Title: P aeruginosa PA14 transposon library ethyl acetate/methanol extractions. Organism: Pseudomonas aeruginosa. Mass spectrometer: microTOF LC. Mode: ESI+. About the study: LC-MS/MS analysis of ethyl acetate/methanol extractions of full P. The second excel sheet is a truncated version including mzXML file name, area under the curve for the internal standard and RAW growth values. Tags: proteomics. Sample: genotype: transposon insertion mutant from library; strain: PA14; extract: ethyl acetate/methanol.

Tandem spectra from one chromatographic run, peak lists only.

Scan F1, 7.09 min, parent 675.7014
111.0882, 0.104
149.1332, 0.159
163.1485, 0.096
167.1398, 0.169
191.1766, 0.136
207.2040, 0.114
226.2153, 0.096
256.2509, 0.149
260.1584, 0.104
268.2628, 0.177
303.3014, 0.255
321.3181, 0.260
338.3427, 1.000
339.3420, 0.344

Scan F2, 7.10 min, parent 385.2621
102.0137, 0.119
103.0114, 0.020
118.9743, 0.062
160.9946, 0.454
162.9920, 0.044
169.1233, 0.024
184.1652, 0.019
188.2356, 0.019
189.0673, 0.020
273.1216, 1.000
273.2354, 0.021
274.1175, 0.096
275.1120, 0.053
357.9109, 0.025

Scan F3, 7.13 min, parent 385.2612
102.0137, 0.214
103.0163, 0.024
104.0069, 0.011
118.9779, 0.064
160.9974, 0.396
161.9972, 0.061
162.9938, 0.033
231.0993, 0.016
273.1220, 1.000
274.1250, 0.123
275.1200, 0.050

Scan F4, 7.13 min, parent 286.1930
146.0627, 0.131
147.0649, 0.076
159.0672, 0.179
162.0517, 0.065
175.0640, 0.378
176.0723, 0.081
186.0562, 1.000
187.0670, 0.088
188.0697, 0.128
189.0752, 0.171
198.0958, 0.057
201.0722, 0.057
202.0879, 0.160
284.3145, 0.057

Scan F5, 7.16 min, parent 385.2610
102.0148, 0.313
118.9761, 0.057
126.0388, 0.039
160.8639, 0.013
160.9982, 0.427
161.9959, 0.016
162.9938, 0.022
232.1078, 0.013
273.1248, 1.000
274.1263, 0.155
275.1178, 0.054
287.1337, 0.014
382.2830, 0.026
383.2858, 0.014

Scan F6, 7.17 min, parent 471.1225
102.0924, 0.035
116.0545, 0.101
172.1180, 0.189
181.0752, 0.034
266.0286, 0.030
281.8944, 0.034
286.0325, 0.061
311.2960, 0.031
313.1972, 0.034
368.3611, 0.035
427.2985, 0.030
468.3083, 0.045
468.4438, 0.038
469.3886, 1.000

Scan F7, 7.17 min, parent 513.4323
116.0576, 0.571
127.0381, 0.643
172.1143, 1.000
183.0878, 0.464
273.1662, 0.375
445.5402, 0.571
471.0894, 0.536
472.1207, 0.571
472.3839, 0.339
473.0907, 0.375
495.3487, 0.464
511.4120, 0.625

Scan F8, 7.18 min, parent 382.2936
84.0833, 0.079
102.0151, 0.057
118.9803, 0.060
126.0400, 0.365
160.9988, 0.367
162.0069, 0.087
214.1392, 0.069
231.0990, 0.094
273.1225, 1.000
274.1257, 0.104
285.9543, 0.055
379.1804, 0.079

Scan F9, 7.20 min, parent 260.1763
119.0776, 0.104
133.0560, 0.100
146.0640, 0.309
147.0708, 0.436
148.0738, 0.089
158.0639, 0.127
159.0671, 0.317
160.0655, 0.143
162.0599, 0.127
175.0642, 1.000
176.0723, 0.154
186.0639, 0.301
188.0758, 0.208
189.0870, 0.112

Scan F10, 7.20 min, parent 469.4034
135.1226, 0.219
172.1179, 1.000
173.1191, 0.210
198.1417, 0.386
214.1355, 0.167
286.0314, 0.386
295.2878, 0.202
321.7258, 0.430
330.2881, 0.219
368.3607, 0.193
434.3763, 0.184
466.3351, 0.184
466.9917, 0.228
467.3404, 0.210

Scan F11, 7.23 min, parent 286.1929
130.0652, 0.088
146.0602, 0.237
159.0696, 0.087
160.0671, 0.080
174.0618, 0.084
175.0634, 1.000
176.0703, 0.064
186.0576, 0.866
187.0620, 0.080
188.0705, 0.170
189.0771, 0.111
200.0659, 0.167
201.0795, 0.061
227.2667, 0.056

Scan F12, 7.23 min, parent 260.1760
118.0636, 0.059
144.0497, 0.074
146.0588, 0.140
147.0621, 0.081
159.0689, 0.088
174.0503, 0.071
175.0636, 1.000
176.0658, 0.091
184.0884, 0.071
187.0642, 0.155
188.0667, 0.150
189.0684, 0.071
200.1036, 0.081
230.0908, 0.074

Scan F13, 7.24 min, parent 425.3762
125.1336, 0.083
160.0808, 0.065
260.1752, 0.057
288.1447, 0.065
311.3367, 0.072
324.3130, 0.059
377.2432, 0.076
391.2500, 0.089
393.2683, 0.094
394.2944, 0.054
406.2559, 0.100
407.2893, 0.268
408.3012, 0.059
423.3260, 1.000

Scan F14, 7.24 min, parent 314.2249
144.0826, 0.500
146.0595, 1.000
147.0697, 0.516
172.0714, 0.328
174.0553, 0.985
175.0654, 0.797
176.0631, 0.297
186.0553, 0.375
189.0772, 0.875
214.0784, 0.422
216.0975, 0.500
257.1510, 0.406
272.1960, 0.422
312.3341, 0.766

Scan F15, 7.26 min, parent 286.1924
146.0619, 0.161
147.0664, 0.108
159.0678, 0.083
162.0490, 0.062
174.0582, 0.090
175.0643, 0.675
176.0685, 0.133
186.0544, 1.000
187.0575, 0.087
188.0683, 0.324
200.0739, 0.078
201.0726, 0.076
202.0840, 0.103
284.3265, 0.093

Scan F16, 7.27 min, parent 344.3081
105.9396, 0.062
142.8150, 0.077
175.1026, 0.074
230.1483, 0.082
231.1551, 0.062
240.2357, 0.065
260.1952, 0.067
277.1817, 0.115
314.2438, 0.151
316.2476, 0.065
328.2598, 1.000
329.2712, 0.310
330.2801, 0.113
342.2581, 0.070

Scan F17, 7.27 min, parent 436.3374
184.8932, 0.382
221.1011, 0.515
351.2099, 0.206
380.2480, 1.000
381.2527, 0.338
404.2723, 0.309
406.2807, 0.735
420.0918, 0.294
421.3634, 0.338
422.2895, 0.324

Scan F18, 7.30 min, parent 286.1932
146.0649, 0.215
147.0635, 0.180
158.0656, 0.108
159.0679, 0.224
162.0537, 0.122
174.0511, 0.157
175.0636, 0.942
186.0525, 1.000
187.0514, 0.133
188.0734, 0.558
189.0820, 0.240
198.0863, 0.099
202.0833, 0.218
284.3311, 0.213

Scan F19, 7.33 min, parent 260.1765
142.0692, 0.117
147.0700, 0.433
158.0542, 0.091
162.0538, 0.138
175.0612, 1.000
176.0699, 0.069
184.0789, 0.108
186.0646, 0.130
188.0674, 0.147
189.0763, 0.087
200.0824, 0.121
247.1404, 0.091
258.1537, 0.234

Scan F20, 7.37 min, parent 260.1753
130.0649, 0.169
146.0636, 0.386
147.0688, 0.201
162.0623, 0.132
175.0636, 1.000
176.0654, 0.296
186.0737, 0.106
188.0723, 0.302
189.0780, 0.206
190.0860, 0.159
208.9424, 0.153

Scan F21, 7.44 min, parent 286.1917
118.0769, 0.250
146.0626, 0.530
159.0655, 0.330
175.0609, 1.000
185.0913, 0.320
185.2049, 0.310
186.0573, 0.660
188.0697, 0.330
189.0763, 0.380
198.0859, 0.390
201.0799, 0.210
202.0890, 0.270
214.0819, 0.290

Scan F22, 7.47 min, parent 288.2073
133.0547, 0.142
147.0657, 0.146
159.0700, 0.176
162.0619, 0.117
172.0706, 0.113
175.0626, 0.619
176.0650, 0.100
186.0553, 1.000
187.0658, 0.134
188.0737, 0.159
189.0762, 0.151
216.1059, 0.096
244.2429, 0.088
286.1826, 0.762

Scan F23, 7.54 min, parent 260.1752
110.0594, 0.458
144.0364, 0.593
147.0816, 0.475
159.0660, 0.525
175.0622, 1.000
176.0673, 0.508
186.0622, 0.644
187.0926, 0.559
188.0740, 0.559
258.1431, 0.407

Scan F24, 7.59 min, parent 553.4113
199.0926, 0.042
263.1961, 0.041
298.3387, 0.050
301.2080, 0.041
313.1832, 1.000
314.1886, 0.135
315.1834, 0.050
316.1913, 0.027
500.4082, 0.034
550.6336, 0.078
551.3629, 0.042
551.4774, 0.051
551.6367, 0.076

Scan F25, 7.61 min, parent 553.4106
263.1987, 0.048
285.2091, 0.033
287.1824, 0.020
288.1785, 0.040
312.1807, 0.027
313.1827, 1.000
314.1859, 0.218
314.8033, 0.024
315.1787, 0.069
341.3592, 0.037
354.1888, 0.040
386.1854, 0.021
550.6323, 0.073
551.6222, 0.077

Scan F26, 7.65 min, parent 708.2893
299.0262, 0.107
333.0360, 0.164
383.0873, 0.094
434.1275, 0.092
471.8270, 0.085
611.1792, 0.105
651.2103, 0.171
653.1925, 0.088
667.2352, 1.000
667.7498, 0.112
668.2438, 0.547
668.7745, 0.094
669.2285, 0.521
685.2308, 0.123

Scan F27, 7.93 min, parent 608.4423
239.1003, 0.955
476.3212, 1.000

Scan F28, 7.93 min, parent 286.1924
146.0587, 0.361
147.0657, 0.333
158.0462, 0.389
175.0600, 0.722
184.0759, 0.292
186.0550, 1.000
187.0658, 0.722
188.0675, 0.528
212.0677, 0.417
227.1983, 0.347
284.3366, 0.389

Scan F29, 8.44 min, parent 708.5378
383.1463, 0.105
439.2001, 0.443
440.2080, 0.096
495.2637, 1.000
496.2724, 0.256
551.3257, 0.745
552.3323, 0.223
607.3899, 0.824
608.3930, 0.256
609.3916, 0.037
663.4503, 0.399
664.4583, 0.173
665.4579, 0.031
702.6154, 0.031

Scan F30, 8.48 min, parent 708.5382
363.1640, 0.076
383.1406, 0.191
439.2034, 0.415
440.2105, 0.153
495.2657, 0.819
496.2655, 0.355
541.6332, 0.039
551.3281, 0.671
552.3257, 0.239
607.3900, 1.000
608.3938, 0.345
609.3887, 0.071
663.4536, 0.320
664.4583, 0.183

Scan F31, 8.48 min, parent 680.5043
327.0736, 0.084
363.1679, 0.097
383.1433, 0.224
439.2047, 0.578
440.2049, 0.171
495.2652, 0.998
496.2662, 0.319
497.2800, 0.121
551.3295, 0.859
552.3318, 0.328
607.3936, 1.000
608.3989, 0.302
663.4514, 0.437
664.4593, 0.100

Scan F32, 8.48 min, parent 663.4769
269.9398, 0.102
307.1091, 0.121
327.0772, 0.162
383.1403, 0.451
384.1412, 0.302
439.2038, 0.454
440.2111, 0.117
495.2689, 1.000
496.2580, 0.368
525.9353, 0.105
551.3293, 0.841
552.3402, 0.362
607.3934, 0.578
608.3988, 0.089

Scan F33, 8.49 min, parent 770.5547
102.1368, 0.063
106.0907, 0.084
108.0830, 1.000
109.0922, 0.063
192.0335, 0.106
194.9950, 0.156
216.9228, 0.061
226.9496, 0.100
242.9409, 0.071
355.9260, 0.050
495.2675, 0.082
685.4248, 0.113
701.3864, 0.087
733.3209, 0.061

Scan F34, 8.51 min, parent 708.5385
383.1429, 0.090
384.1582, 0.112
439.2064, 0.403
440.2068, 0.149
495.2648, 1.000
496.2699, 0.291
551.3320, 0.729
552.3340, 0.235
607.3936, 0.703
608.3972, 0.154
609.3899, 0.040
663.4543, 0.461
664.4564, 0.125
665.4541, 0.056

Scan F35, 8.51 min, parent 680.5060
327.0815, 0.041
333.0029, 0.041
383.1448, 0.213
439.2037, 0.544
440.2048, 0.120
495.2637, 1.000
496.2688, 0.289
551.3246, 0.682
552.3290, 0.231
607.3895, 0.762
608.3945, 0.239
609.3883, 0.039
663.4537, 0.146
664.4518, 0.091

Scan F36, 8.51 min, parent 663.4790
307.1083, 0.076
327.0821, 0.098
383.1447, 0.250
384.1437, 0.096
439.2028, 0.542
440.2075, 0.117
495.2644, 1.000
496.2692, 0.272
497.2818, 0.074
551.3264, 0.643
552.3292, 0.227
553.3256, 0.098
607.3885, 0.292
608.3844, 0.073

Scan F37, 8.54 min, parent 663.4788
307.1141, 0.063
327.0815, 0.066
328.0824, 0.066
383.1429, 0.236
385.1472, 0.065
439.2017, 0.546
440.2172, 0.089
495.2676, 1.000
496.2699, 0.202
497.2657, 0.052
551.3294, 0.601
552.3318, 0.167
607.3901, 0.203
609.3885, 0.060

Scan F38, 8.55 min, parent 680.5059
383.1476, 0.315
439.2025, 0.714
440.2127, 0.131
495.2653, 1.000
496.2726, 0.199
497.2668, 0.072
551.3295, 0.776
552.3356, 0.292
607.3911, 0.642
608.3995, 0.229
609.4098, 0.064
663.4561, 0.219
664.4650, 0.151
665.4677, 0.062

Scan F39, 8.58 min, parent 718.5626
109.1055, 0.164
198.0599, 0.082
239.2395, 0.093
265.2526, 0.120
266.2869, 0.085
282.2826, 0.082
308.2963, 0.071
313.2814, 0.098
575.5007, 0.187
576.5032, 0.146
577.5225, 1.000
578.5253, 0.185
579.5336, 0.109
699.1216, 0.067

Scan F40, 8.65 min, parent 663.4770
327.0804, 0.114
383.1402, 0.377
384.1318, 0.082
439.2059, 0.501
440.2067, 0.117
495.2661, 1.000
496.2747, 0.353
497.2850, 0.097
551.3284, 0.919
552.3416, 0.291
553.3289, 0.075
607.3947, 0.373
608.3979, 0.091
663.4718, 0.117

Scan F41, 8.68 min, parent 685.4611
115.0839, 0.217
199.8220, 1.000
355.3371, 0.391
383.1477, 0.252
439.1939, 0.200
497.2767, 0.174
552.3483, 0.339
553.3558, 0.356

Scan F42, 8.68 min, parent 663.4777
156.0500, 0.064
327.0732, 0.230
383.1431, 0.305
384.1409, 0.140
439.2016, 0.675
440.2049, 0.200
441.2327, 0.072
495.2636, 1.000
496.2742, 0.237
551.3306, 0.842
552.3322, 0.371
553.3297, 0.072
607.3883, 0.180
608.3951, 0.112

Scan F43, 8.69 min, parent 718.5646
83.0805, 0.059
97.1068, 0.096
121.1025, 0.147
237.2232, 0.096
239.2431, 0.112
265.2576, 0.106
282.2819, 0.196
313.2776, 0.087
339.2906, 0.112
575.5048, 0.106
576.5004, 0.139
577.5189, 1.000
578.5215, 0.288
579.5263, 0.106

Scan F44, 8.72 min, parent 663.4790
287.9064, 0.092
327.0723, 0.088
363.1757, 0.081
383.1452, 0.371
384.1476, 0.085
439.2021, 0.724
440.2059, 0.187
495.2663, 1.000
496.2643, 0.417
551.3237, 0.597
552.3267, 0.189
607.3898, 0.129
608.3979, 0.171
609.3961, 0.104

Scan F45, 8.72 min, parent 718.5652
165.1606, 0.069
195.1639, 0.072
239.2508, 0.079
265.2548, 0.155
280.2667, 0.097
308.2885, 0.072
339.2835, 0.111
436.3018, 0.058
455.2765, 0.053
575.5012, 0.246
576.5208, 0.063
577.5157, 1.000
578.5200, 0.337
580.5486, 0.083

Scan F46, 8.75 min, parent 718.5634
99.0810, 0.098
135.1129, 0.153
219.2044, 0.100
239.2333, 0.129
265.2516, 0.259
282.2807, 0.148
308.2963, 0.145
313.2809, 0.161
339.2852, 0.177
575.5032, 0.179
576.5039, 0.090
577.5146, 1.000
578.5203, 0.385
579.5261, 0.156
